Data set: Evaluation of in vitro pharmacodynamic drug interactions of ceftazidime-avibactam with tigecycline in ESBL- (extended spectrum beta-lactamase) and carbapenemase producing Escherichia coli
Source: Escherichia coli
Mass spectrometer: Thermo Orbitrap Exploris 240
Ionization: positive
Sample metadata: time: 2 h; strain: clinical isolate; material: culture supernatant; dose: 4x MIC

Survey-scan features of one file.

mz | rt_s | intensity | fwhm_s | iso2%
285.1686 | 995 | 1.0e6 | 6 | -
90.0548 | 996 | 3.2e6 | 4 | -
413.2138 | 997 | 1.7e6 | 6 | -
207.1105 | 997 | 7.9e5 | 5 | -
166.0860 | 999 | 5.8e6 | 25 | -
86.0962 | 999 | 5.8e6 | 27 | -
118.0860 | 999 | 4.8e6 | 30 | -
70.0649 | 999 | 3.6e6 | 10 | -
72.0806 | 999 | 3.4e6 | 10 | -
120.0653 | 999 | 2.8e6 | 9 | -
104.0704 | 999 | 2.1e6 | 74 | -
73.5316 | 999 | 1.3e6 | 5 | -
84.0806 | 999 | 6.8e5 | 8 | -
94.0449 | 1000 | 1.1e6 | 7 | -
82.5369 | 1000 | 9.6e5 | 4 | -
110.0085 | 1001 | 5.4e6 | 7 | 12
265.0152 | 1001 | 2.7e6 | 10 | 28
152.0357 | 1001 | 2.3e6 | 14 | 7
223.9887 | 1001 | 2.2e6 | 9 | 23
128.0190 | 1001 | 1.7e6 | 12 | -
169.0455 | 1001 | 1.5e6 | 14 | 20
241.9993 | 1002 | 1.9e6 | 11 | 29
123.0400 | 1002 | 1.4e6 | 7 | 17
166.0860 | 1008 | 5.4e6 | 12 | -
90.0547 | 1008 | 3.7e6 | 14 | -
120.0653 | 1008 | 2.6e6 | 7 | -
577.7982 | 1012 | 6.0e5 | 13 | -
166.0859 | 1015 | 5.7e6 | 7 | -
86.0962 | 1015 | 5.3e6 | 7 | -
70.0649 | 1015 | 3.8e6 | 12 | -
72.0806 | 1015 | 3.3e6 | 5 | -
120.0653 | 1015 | 2.7e6 | 7 | -
74.0598 | 1015 | 1.0e6 | 21 | -
147.1125 | 1016 | 2.4e6 | 7 | -
413.2249 | 1016 | 2.0e6 | 6 | -
683.8231 | 1016 | 1.1e6 | 18 | -
352.1460 | 1018 | 7.0e5 | 7 | 12
90.0547 | 1019 | 3.7e6 | 7 | -
100.0755 | 1020 | 1.0e6 | 80 | -
306.1531 | 1021 | 1.4e6 | 10 | -
567.3350 | 1021 | 1.1e6 | 7 | -
589.3042 | 1021 | 6.9e5 | 6 | -
322.1271 | 1021 | 6.4e5 | 9 | -
156.0765 | 1022 | 3.9e6 | 10 | -
285.1685 | 1022 | 2.4e6 | 8 | -
266.1608 | 1022 | 1.6e6 | 9 | -
684.3245 | 1022 | 8.2e5 | 18 | -
106.0497 | 1022 | 6.1e5 | 50 | -
166.0860 | 1025 | 5.9e6 | 7 | -
90.0547 | 1025 | 3.7e6 | 4 | -
72.0806 | 1025 | 3.6e6 | 11 | -
147.1125 | 1025 | 2.7e6 | 14 | -
132.0652 | 1025 | 1.5e6 | 18 | -
86.0962 | 1026 | 6.1e6 | 10 | -
118.0860 | 1026 | 5.3e6 | 15 | -
70.0649 | 1026 | 4.0e6 | 38 | -
120.0653 | 1026 | 2.7e6 | 7 | -
84.0806 | 1026 | 7.6e5 | 29 | -
491.7869 | 1027 | 1.2e6 | 16 | -
90.0548 | 1028 | 3.6e6 | 5 | -
166.0860 | 1029 | 5.6e6 | 5 | -
100.0755 | 1032 | 9.5e5 | 5 | -
74.0598 | 1033 | 8.6e5 | 7 | -
120.0653 | 1034 | 2.3e6 | 6 | -
90.0548 | 1036 | 3.5e6 | 9 | -
132.0653 | 1036 | 1.3e6 | 6 | -
404.2499 | 1042 | 1.9e6 | 9 | 3
118.0860 | 1044 | 5.1e6 | 16 | -
72.0806 | 1044 | 3.4e6 | 17 | -
120.0653 | 1044 | 2.9e6 | 8 | -
104.0704 | 1044 | 1.8e6 | 16 | -
132.0653 | 1044 | 1.3e6 | 16 | -
100.0755 | 1044 | 1.0e6 | 106 | -
376.2549 | 1046 | 1.3e6 | 29 | -
86.0962 | 1048 | 5.1e6 | 6 | -
120.0653 | 1048 | 2.5e6 | 5 | -
219.6389 | 1048 | 1.3e6 | 13 | -
438.2704 | 1049 | 4.0e6 | 13 | 3
90.0547 | 1050 | 3.5e6 | 6 | -
104.0704 | 1050 | 1.7e6 | 5 | -
86.0962 | 1054 | 5.3e6 | 5 | -
120.0653 | 1054 | 2.7e6 | 7 | -
106.0497 | 1054 | 6.1e5 | 8 | -
147.1125 | 1055 | 2.4e6 | 6 | -
118.0860 | 1056 | 4.7e6 | 5 | -
90.0548 | 1056 | 3.9e6 | 7 | -
132.0652 | 1058 | 1.3e6 | 6 | -
74.0598 | 1058 | 9.1e5 | 4 | -
102.0547 | 1058 | 7.2e5 | 20 | -
86.0962 | 1061 | 5.1e6 | 4 | -
74.0598 | 1061 | 1.0e6 | 10 | -
72.0805 | 1063 | 3.1e6 | 7 | -
303.2134 | 1064 | 8.3e5 | 23 | -
120.0653 | 1065 | 3.0e6 | 17 | -
72.0806 | 1067 | 3.1e6 | 15 | -
70.0649 | 1068 | 3.7e6 | 14 | -
104.0704 | 1068 | 1.9e6 | 19 | -
86.0962 | 1069 | 5.2e6 | 5 | -
90.0547 | 1071 | 3.9e6 | 7 | -
118.0860 | 1072 | 4.8e6 | 17 | -
86.0962 | 1073 | 4.9e6 | 10 | -
133.1053 | 1073 | 6.6e5 | 9 | -
76.0391 | 1075 | 7.3e5 | 7 | -
90.0548 | 1076 | 3.9e6 | 5 | -
132.0652 | 1076 | 1.4e6 | 14 | -
131.1177 | 1078 | 6.6e5 | 425 | -
102.0547 | 1082 | 6.8e5 | 10 | -
86.0962 | 1083 | 4.9e6 | 12 | -
166.0859 | 1083 | 5.9e6 | 42 | -
118.0860 | 1083 | 4.5e6 | 6 | -
90.0547 | 1083 | 4.0e6 | 6 | -
90.0547 | 1086 | 4.1e6 | 4 | -
104.0704 | 1086 | 1.8e6 | 6 | -
147.1125 | 1086 | 1.7e6 | 8 | -
74.0598 | 1088 | 9.3e5 | 13 | -
166.0859 | 1089 | 6.3e6 | 13 | -
70.0649 | 1089 | 3.8e6 | 21 | -
120.0653 | 1089 | 3.1e6 | 12 | -
133.0315 | 1089 | 7.3e5 | 12 | -
118.0860 | 1094 | 4.5e6 | 24 | -
72.0806 | 1094 | 2.9e6 | 29 | -
132.0652 | 1095 | 1.4e6 | 19 | -
76.0391 | 1095 | 8.0e5 | 18 | -
86.0962 | 1096 | 4.6e6 | 12 | -
74.0598 | 1096 | 9.1e5 | 10 | -
120.0653 | 1097 | 2.9e6 | 3 | -
120.0805 | 1097 | 1.3e6 | 5 | -
106.0496 | 1104 | 7.5e5 | 25 | -
102.0547 | 1104 | 7.1e5 | 35 | -
133.0315 | 1104 | 6.8e5 | 11 | -
147.1125 | 1108 | 1.3e6 | 15 | -
120.0805 | 1108 | 1.2e6 | 11 | -
130.0860 | 1108 | 8.8e5 | 25 | -
90.0547 | 1109 | 4.0e6 | 6 | -
120.0653 | 1109 | 3.0e6 | 12 | -
76.0391 | 1109 | 8.5e5 | 13 | -
106.0496 | 1109 | 7.0e5 | 4 | -
86.0962 | 1114 | 4.4e6 | 14 | -
74.0598 | 1114 | 8.9e5 | 18 | -
70.0649 | 1115 | 3.6e6 | 19 | -
104.0704 | 1115 | 1.7e6 | 15 | -
106.0496 | 1115 | 7.0e5 | 5 | -
133.0315 | 1116 | 7.2e5 | 42 | -
106.0497 | 1117 | 7.3e5 | 5 | -
120.0653 | 1120 | 2.8e6 | 5 | -
86.0962 | 1122 | 4.3e6 | 7 | -
90.0547 | 1122 | 4.0e6 | 8 | -
118.0860 | 1122 | 4.0e6 | 11 | -
120.0652 | 1122 | 2.9e6 | 8 | -
72.0806 | 1122 | 2.6e6 | 15 | -
147.1125 | 1122 | 1.2e6 | 8 | -
76.0391 | 1123 | 8.8e5 | 16 | -
106.0496 | 1126 | 7.3e5 | 16 | -
130.0496 | 1126 | 6.1e5 | 6 | -
76.0391 | 1128 | 9.5e5 | 16 | -
86.0962 | 1130 | 4.1e6 | 11 | -
72.0806 | 1135 | 2.6e6 | 6 | -
90.0547 | 1136 | 3.9e6 | 5 | -
130.0860 | 1136 | 8.3e5 | 10 | -
118.0860 | 1139 | 3.9e6 | 5 | -
86.0962 | 1140 | 4.1e6 | 17 | -
90.0548 | 1140 | 3.9e6 | 6 | -
72.0806 | 1140 | 2.6e6 | 8 | -
60.0442 | 1142 | 6.6e5 | 5 | -
118.0860 | 1143 | 3.8e6 | 10 | -
120.0652 | 1143 | 3.1e6 | 17 | -
106.0496 | 1143 | 7.4e5 | 10 | -
72.0806 | 1144 | 2.4e6 | 7 | -
60.0442 | 1147 | 6.5e5 | 4 | -
106.0496 | 1150 | 7.2e5 | 7 | -
72.0806 | 1151 | 2.4e6 | 5 | -
60.0442 | 1151 | 7.0e5 | 6 | -
90.0547 | 1152 | 3.9e6 | 12 | -
74.0598 | 1152 | 8.5e5 | 8 | -
104.0704 | 1153 | 1.5e6 | 17 | -
166.0859 | 1153 | 5.9e6 | 49 | -
120.0653 | 1153 | 3.1e6 | 6 | -
132.0652 | 1153 | 2.2e6 | 52 | -
106.0497 | 1153 | 7.8e5 | 15 | -
72.0806 | 1154 | 2.4e6 | 5 | -
131.1176 | 1154 | 6.6e5 | 55 | -
86.0962 | 1155 | 4.1e6 | 14 | -
118.0860 | 1155 | 3.9e6 | 10 | -
130.0496 | 1155 | 7.9e5 | 27 | -
74.0598 | 1156 | 8.5e5 | 13 | -
76.0391 | 1160 | 9.0e5 | 6 | -
132.0653 | 1161 | 2.3e6 | 6 | -
130.0496 | 1161 | 8.9e5 | 30 | -
60.0442 | 1162 | 9.0e5 | 10 | -
72.0806 | 1164 | 2.4e6 | 5 | -
120.0653 | 1165 | 3.0e6 | 10 | -
118.0860 | 1166 | 3.5e6 | 6 | -
72.0806 | 1166 | 2.4e6 | 6 | -
86.0962 | 1167 | 4.0e6 | 8 | -
90.0547 | 1167 | 3.7e6 | 13 | -
74.0598 | 1167 | 8.5e5 | 6 | -
106.0497 | 1171 | 8.2e5 | 12 | -
132.0652 | 1172 | 2.3e6 | 16 | -
74.0599 | 1172 | 8.5e5 | 6 | -
100.0755 | 1173 | 7.7e5 | 40 | -
72.0806 | 1174 | 2.4e6 | 9 | -
118.0860 | 1175 | 3.6e6 | 5 | -
60.0442 | 1177 | 8.4e5 | 4 | -
90.0548 | 1180 | 3.8e6 | 22 | -
76.0391 | 1180 | 1.0e6 | 21 | -
60.0442 | 1183 | 9.2e5 | 13 | -
116.0720 | 1183 | 7.9e5 | 4 | -
104.0704 | 1185 | 1.5e6 | 25 | -
147.1126 | 1186 | 9.4e5 | 11 | -
74.0599 | 1186 | 8.9e5 | 15 | -
106.0497 | 1189 | 7.0e5 | 12 | -
76.0391 | 1190 | 9.2e5 | 9 | -
74.0599 | 1191 | 8.1e5 | 6 | -
86.0962 | 1192 | 3.8e6 | 5 | -
118.0860 | 1193 | 3.8e6 | 22 | -
106.0497 | 1193 | 7.2e5 | 8 | -
86.0962 | 1194 | 3.8e6 | 5 | -
132.0653 | 1194 | 2.4e6 | 12 | -
60.0442 | 1194 | 8.4e5 | 12 | -
76.0391 | 1197 | 9.8e5 | 3 | -
86.0962 | 1198 | 3.6e6 | 3 | -
120.0653 | 1198 | 2.8e6 | 4 | -
